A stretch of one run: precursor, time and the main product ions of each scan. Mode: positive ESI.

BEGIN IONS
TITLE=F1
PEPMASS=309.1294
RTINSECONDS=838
309.133 999
307.192 108
293.215 75
270.268 61
203.108 69
194.878 83
192.099 72
177.128 61
163.038 67
111.079 69
END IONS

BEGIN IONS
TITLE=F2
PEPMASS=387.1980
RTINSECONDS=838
387.198 999
385.304 110
385.256 471
385.225 205
341.195 85
326.908 87
283.154 97
273.036 53
259.082 61
233.810 65
END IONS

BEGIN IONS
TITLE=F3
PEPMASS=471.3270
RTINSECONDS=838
471.326 999
469.392 60
469.322 116
468.362 73
402.018 56
395.319 51
305.261 54
246.125 54
241.110 51
186.123 65
END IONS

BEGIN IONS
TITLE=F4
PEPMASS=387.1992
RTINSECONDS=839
387.202 999
385.295 144
385.251 511
385.217 105
385.174 39
343.209 34
341.196 78
239.029 41
216.916 34
137.060 41
END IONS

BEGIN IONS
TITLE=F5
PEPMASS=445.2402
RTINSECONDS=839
445.237 999
443.322 83
443.275 100
399.233 85
294.707 44
190.068 64
161.077 56
152.970 69
149.136 58
142.090 44
END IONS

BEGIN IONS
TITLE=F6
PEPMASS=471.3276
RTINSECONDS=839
471.329 999
469.319 116
450.471 58
363.948 86
320.859 64
302.765 80
273.088 77
225.042 55
204.971 55
90.974 58
END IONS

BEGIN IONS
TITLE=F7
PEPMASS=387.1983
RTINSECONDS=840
387.202 999
385.298 81
385.257 404
385.209 46
341.192 121
341.161 76
339.216 33
309.224 40
212.139 29
180.130 36
END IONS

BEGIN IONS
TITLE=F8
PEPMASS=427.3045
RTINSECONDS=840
427.302 999
425.461 72
425.289 92
424.458 88
424.382 70
402.782 53
389.066 55
226.949 59
207.072 75
124.106 68
END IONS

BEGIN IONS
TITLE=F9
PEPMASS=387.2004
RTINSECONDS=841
387.199 999
385.257 321
385.217 56
382.133 52
367.326 61
343.198 52
341.195 158
339.345 115
251.155 54
131.083 56
END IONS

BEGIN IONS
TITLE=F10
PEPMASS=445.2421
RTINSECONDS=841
445.245 999
443.334 70
443.277 94
419.984 50
400.223 55
399.228 144
348.901 55
341.185 51
237.226 48
155.016 53
END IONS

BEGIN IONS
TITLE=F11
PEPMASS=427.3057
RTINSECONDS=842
427.306 999
425.268 61
424.440 42
413.364 72
378.269 70
367.199 42
277.109 49
207.021 58
180.108 40
139.115 59
END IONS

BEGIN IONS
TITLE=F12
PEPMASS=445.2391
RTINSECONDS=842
445.240 999
443.323 151
443.299 168
399.243 113
399.215 73
279.241 67
277.120 71
207.050 61
167.085 52
151.005 59
END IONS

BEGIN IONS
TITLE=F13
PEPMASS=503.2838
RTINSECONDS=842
503.286 999
501.357 136
478.322 76
454.032 81
445.333 67
377.222 74
267.255 78
249.153 69
147.115 76
146.077 67
END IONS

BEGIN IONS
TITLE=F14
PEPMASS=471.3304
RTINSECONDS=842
471.328 999
469.380 48
469.323 55
468.304 79
430.989 50
427.280 48
379.259 61
221.143 48
197.136 44
137.053 36
END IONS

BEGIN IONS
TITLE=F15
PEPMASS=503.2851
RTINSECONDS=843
503.286 999
501.323 122
501.258 55
484.996 40
465.303 46
457.282 115
399.238 54
202.073 36
184.883 43
159.120 35
END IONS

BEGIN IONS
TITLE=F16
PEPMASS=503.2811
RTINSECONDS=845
503.280 999
501.340 93
501.314 86
500.389 78
386.843 44
337.734 44
336.208 54
241.142 58
169.015 45
168.069 53
END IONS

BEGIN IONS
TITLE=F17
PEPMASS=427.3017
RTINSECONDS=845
427.301 999
425.286 130
424.818 32
424.465 53
402.229 68
389.192 64
387.166 47
382.933 64
319.311 47
231.098 60
END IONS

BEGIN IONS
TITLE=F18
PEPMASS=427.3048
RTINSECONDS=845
427.300 999
425.437 53
424.459 53
350.342 58
336.829 53
284.819 48
192.919 48
149.098 81
111.115 61
90.975 58
END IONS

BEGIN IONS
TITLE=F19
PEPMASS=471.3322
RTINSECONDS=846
471.328 999
469.402 33
465.064 51
381.247 35
263.245 38
229.218 41
222.272 59
138.909 31
90.060 48
80.948 35
END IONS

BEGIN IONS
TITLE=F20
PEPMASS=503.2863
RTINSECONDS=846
503.282 999
501.370 70
501.310 158
501.227 43
492.932 47
455.327 63
416.236 41
414.953 47
353.214 61
180.096 39
END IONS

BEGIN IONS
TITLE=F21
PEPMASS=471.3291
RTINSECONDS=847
471.330 999
451.307 37
427.264 83
403.233 36
358.346 46
257.088 58
243.299 37
99.117 70
95.085 54
85.100 44
END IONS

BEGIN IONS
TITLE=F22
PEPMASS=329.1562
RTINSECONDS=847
329.157 999
282.280 109
281.902 217
269.051 78
259.078 75
247.897 78
222.869 87
217.893 81
158.968 81
90.975 94
END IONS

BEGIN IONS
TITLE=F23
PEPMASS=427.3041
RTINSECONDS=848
427.302 999
425.284 30
425.224 108
401.986 37
385.279 32
380.313 35
320.120 32
220.139 47
160.020 33
115.964 47
END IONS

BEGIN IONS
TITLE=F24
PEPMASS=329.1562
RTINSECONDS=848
329.158 999
313.335 75
281.894 121
263.887 118
199.068 105
191.901 86
169.150 75
123.940 64
118.960 67
85.101 70
END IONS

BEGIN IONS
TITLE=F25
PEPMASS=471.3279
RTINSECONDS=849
471.328 999
459.314 40
438.727 47
425.297 48
345.708 41
246.121 34
217.006 33
154.996 44
131.000 33
95.087 47
END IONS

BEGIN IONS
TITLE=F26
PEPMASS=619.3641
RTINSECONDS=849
619.364 999
617.406 325
616.575 99
595.009 55
573.362 66
516.842 55
475.992 56
470.326 55
242.767 55
89.062 70
END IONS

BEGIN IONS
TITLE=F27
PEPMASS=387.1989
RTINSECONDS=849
387.200 999
385.292 235
385.245 243
385.162 79
362.978 58
342.199 51
341.196 134
273.039 49
196.991 55
80.945 45
END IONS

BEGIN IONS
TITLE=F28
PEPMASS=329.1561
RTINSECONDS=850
329.157 999
327.219 101
287.311 95
283.891 122
235.890 145
230.894 105
199.114 91
174.975 88
171.998 84
159.068 115
END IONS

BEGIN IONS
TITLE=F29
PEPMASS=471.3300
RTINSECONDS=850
471.328 999
469.322 60
468.363 63
427.323 49
307.692 49
303.022 45
298.071 45
127.151 54
101.063 45
101.018 78
END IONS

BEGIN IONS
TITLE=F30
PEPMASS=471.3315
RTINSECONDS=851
471.333 999
468.350 51
451.077 66
357.253 40
341.346 72
205.922 70
172.992 36
147.001 72
123.041 38
117.960 63
END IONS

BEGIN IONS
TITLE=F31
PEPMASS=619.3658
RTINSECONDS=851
619.365 999
617.410 68
616.601 49
457.270 58
400.848 56
380.769 53
282.289 56
279.197 51
273.182 53
242.148 49
END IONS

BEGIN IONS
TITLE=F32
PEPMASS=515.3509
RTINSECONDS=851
515.353 999
470.277 57
469.301 76
456.333 57
446.986 69
413.275 57
285.032 57
229.137 84
190.991 57
175.132 81
END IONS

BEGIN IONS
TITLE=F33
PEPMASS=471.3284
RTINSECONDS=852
471.328 999
469.385 47
453.901 70
450.175 73
432.242 52
369.215 42
314.208 89
203.026 70
145.103 73
135.006 50
END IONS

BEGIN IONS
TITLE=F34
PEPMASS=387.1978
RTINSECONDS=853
387.198 999
385.249 332
341.211 51
303.058 43
301.104 54
283.144 84
227.088 45
200.035 41
158.964 47
149.027 43
END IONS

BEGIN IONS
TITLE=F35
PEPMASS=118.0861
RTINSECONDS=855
118.122 75
118.086 999
117.979 49
117.057 130
116.971 64
END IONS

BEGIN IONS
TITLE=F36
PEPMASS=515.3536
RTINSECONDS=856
515.352 999
474.087 42
470.377 46
457.339 46
456.835 48
427.248 44
393.181 52
237.203 42
89.061 77
82.072 54
END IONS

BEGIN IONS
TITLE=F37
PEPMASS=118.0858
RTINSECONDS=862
118.085 999
76.936 87
END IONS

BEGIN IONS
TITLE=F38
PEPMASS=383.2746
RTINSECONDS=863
383.276 999
381.325 75
358.195 62
338.344 75
322.309 67
318.993 65
300.987 67
225.214 67
216.911 57
87.042 57
END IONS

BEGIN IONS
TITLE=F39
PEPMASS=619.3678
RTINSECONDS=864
619.367 999
617.415 388
617.375 59
593.021 52
574.360 83
573.362 77
368.872 50
312.161 54
287.157 56
115.962 61
END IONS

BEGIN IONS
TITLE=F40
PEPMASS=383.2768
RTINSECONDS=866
383.279 999
381.264 71
381.165 110
354.188 62
313.197 53
236.909 74
173.011 62
114.126 56
113.083 86
87.043 101
END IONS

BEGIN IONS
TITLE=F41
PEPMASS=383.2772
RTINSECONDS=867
383.273 999
381.096 57
364.987 67
363.227 100
341.198 85
254.890 54
216.926 98
158.963 72
156.135 54
101.065 57
END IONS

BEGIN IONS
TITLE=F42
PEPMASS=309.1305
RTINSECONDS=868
307.257 999
307.151 500
307.110 411
271.286 529
270.960 646
268.307 500
162.095 500
105.070 734
97.065 441
80.948 529
END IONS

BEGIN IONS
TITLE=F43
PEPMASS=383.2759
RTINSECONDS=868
383.279 999
381.339 128
364.291 164
313.175 82
146.039 85
144.963 82
140.073 114
125.022 92
87.045 78
80.948 181
END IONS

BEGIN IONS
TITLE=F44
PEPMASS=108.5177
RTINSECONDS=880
106.019 999
104.038 530
101.882 296
100.014 326
98.009 347
97.008 795
94.013 306
87.008 224
END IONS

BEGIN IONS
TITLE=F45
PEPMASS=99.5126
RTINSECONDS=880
98.007 115
97.009 999
88.004 380
74.940 37
END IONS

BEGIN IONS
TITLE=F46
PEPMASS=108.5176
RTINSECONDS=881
107.016 169
105.016 86
100.010 83
98.014 999
97.988 56
97.010 275
96.010 193
88.994 60
88.004 96
87.003 267
END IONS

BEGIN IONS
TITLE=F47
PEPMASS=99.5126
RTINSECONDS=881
98.007 258
97.010 999
96.013 36
92.949 51
89.000 40
88.005 271
74.939 31
END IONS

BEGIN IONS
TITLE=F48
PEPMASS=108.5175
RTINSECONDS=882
102.962 78
98.013 999
97.976 83
97.010 186
96.061 83
96.011 886
95.944 89
88.004 81
87.004 921
78.000 178
END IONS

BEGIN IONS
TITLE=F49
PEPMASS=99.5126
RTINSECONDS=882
98.008 332
97.117 82
97.010 999
96.010 140
92.951 79
89.002 145
88.005 374
87.004 130
82.014 38
79.001 83
END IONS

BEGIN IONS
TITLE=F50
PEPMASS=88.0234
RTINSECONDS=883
86.007 999
END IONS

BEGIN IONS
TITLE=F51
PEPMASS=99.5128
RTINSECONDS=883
98.008 375
97.009 999
96.010 527
90.996 45
90.948 48
89.883 44
88.004 383
87.005 309
79.002 45
74.938 109
END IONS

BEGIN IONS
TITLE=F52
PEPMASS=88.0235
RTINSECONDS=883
86.506 805
77.003 999
END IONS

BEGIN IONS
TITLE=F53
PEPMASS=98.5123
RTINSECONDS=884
97.009 999
96.089 62
96.010 607
95.029 59
90.948 103
88.005 258
87.005 698
86.982 80
86.007 55
77.996 119
END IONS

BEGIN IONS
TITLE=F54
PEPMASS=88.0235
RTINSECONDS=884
86.006 999
78.000 548
77.002 548
END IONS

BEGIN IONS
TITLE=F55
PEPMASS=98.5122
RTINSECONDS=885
97.010 112
96.010 727
95.010 38
90.006 33
87.004 999
END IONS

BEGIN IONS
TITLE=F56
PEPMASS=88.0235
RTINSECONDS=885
88.023 890
86.000 390
77.999 999
76.002 359
END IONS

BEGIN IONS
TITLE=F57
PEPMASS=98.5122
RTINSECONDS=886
97.010 151
96.009 829
90.949 62
88.953 37
88.024 37
87.962 36
87.005 999
86.006 122
82.995 36
78.001 90
END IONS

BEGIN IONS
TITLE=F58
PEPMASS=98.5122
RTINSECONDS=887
97.010 66
96.009 999
95.012 46
90.947 57
87.005 695
86.007 52
77.998 61
END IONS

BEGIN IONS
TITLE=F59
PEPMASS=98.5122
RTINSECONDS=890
96.009 982
90.945 39
87.005 999
86.007 42
78.000 65
END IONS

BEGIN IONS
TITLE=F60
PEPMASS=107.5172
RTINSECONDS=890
99.010 86
98.129 107
98.015 239
97.949 96
97.935 82
96.008 339
95.012 442
88.006 136
86.007 999
77.999 100
END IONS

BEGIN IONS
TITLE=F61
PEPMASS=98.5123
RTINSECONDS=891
97.010 52
96.010 807
95.013 31
90.947 98
88.006 44
87.004 999
END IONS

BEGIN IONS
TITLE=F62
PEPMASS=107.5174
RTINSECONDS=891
98.016 223
96.012 210
95.092 117
95.013 999
93.020 386
90.948 103
88.952 107
87.005 316
86.007 716
77.003 97
END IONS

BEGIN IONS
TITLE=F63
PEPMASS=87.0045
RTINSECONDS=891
87.006 999
85.008 403
81.999 282
77.001 161
END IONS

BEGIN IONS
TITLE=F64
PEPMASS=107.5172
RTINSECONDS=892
104.015 68
99.014 68
96.008 94
95.012 829
94.902 44
93.015 94
90.946 52
87.004 381
86.006 999
77.002 99
END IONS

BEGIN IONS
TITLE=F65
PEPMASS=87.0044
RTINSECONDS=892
87.003 356
77.998 620
77.000 999
END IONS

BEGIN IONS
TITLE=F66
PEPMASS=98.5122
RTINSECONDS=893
97.011 47
96.009 999
95.013 56
90.947 89
87.004 923
78.001 71
END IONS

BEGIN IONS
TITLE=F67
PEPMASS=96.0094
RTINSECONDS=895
88.954 198
86.008 999
85.002 78
END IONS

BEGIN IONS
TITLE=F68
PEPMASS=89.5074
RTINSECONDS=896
87.004 999
86.007 53
78.000 78
END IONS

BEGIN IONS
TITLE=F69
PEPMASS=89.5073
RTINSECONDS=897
87.004 999
86.007 72
77.999 46
END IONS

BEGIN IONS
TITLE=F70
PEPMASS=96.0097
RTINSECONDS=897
96.010 340
90.946 86
87.005 999
86.008 35
END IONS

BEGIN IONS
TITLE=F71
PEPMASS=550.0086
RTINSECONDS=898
539.502 199
539.008 296
538.497 999
536.994 84
528.002 105
527.495 199
526.991 516
526.939 235
498.766 79
224.889 87
END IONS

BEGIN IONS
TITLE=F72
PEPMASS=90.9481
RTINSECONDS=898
90.946 896
88.025 689
87.000 999
END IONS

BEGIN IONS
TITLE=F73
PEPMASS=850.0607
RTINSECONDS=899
850.054 706
809.000 108
807.999 999
695.992 115
675.987 311
655.973 108
563.966 119
543.964 121
451.950 170
299.906 97
END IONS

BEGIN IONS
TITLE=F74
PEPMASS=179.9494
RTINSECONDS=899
159.969 999
157.971 187
141.958 565
131.991 134
131.976 152
131.953 193
115.974 143
113.963 675
97.969 803
88.930 146
END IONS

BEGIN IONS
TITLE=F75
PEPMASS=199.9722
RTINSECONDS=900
176.973 731
174.975 150
159.962 229
158.963 722
153.954 409
146.962 387
135.943 316
128.951 999
114.970 375
89.941 138
END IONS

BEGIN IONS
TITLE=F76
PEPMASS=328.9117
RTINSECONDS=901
282.885 999
280.894 136
275.814 106
264.869 188
262.871 114
226.897 321
208.886 120
198.900 112
197.895 117
180.887 171
END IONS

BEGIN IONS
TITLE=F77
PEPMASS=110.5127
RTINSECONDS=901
106.015 56
99.948 89
99.013 45
98.013 35
97.009 95
96.009 552
90.947 75
87.005 999
86.007 81
78.001 37
END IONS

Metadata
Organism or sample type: Mus musculus
MS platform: maXis
Preparation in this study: Tissue and biofluid extracts analysed by LC-MS/MS on a Bruker maXis qTOF; dilution series and pooled mixes included as quality controls.
Material: feces
Dataset: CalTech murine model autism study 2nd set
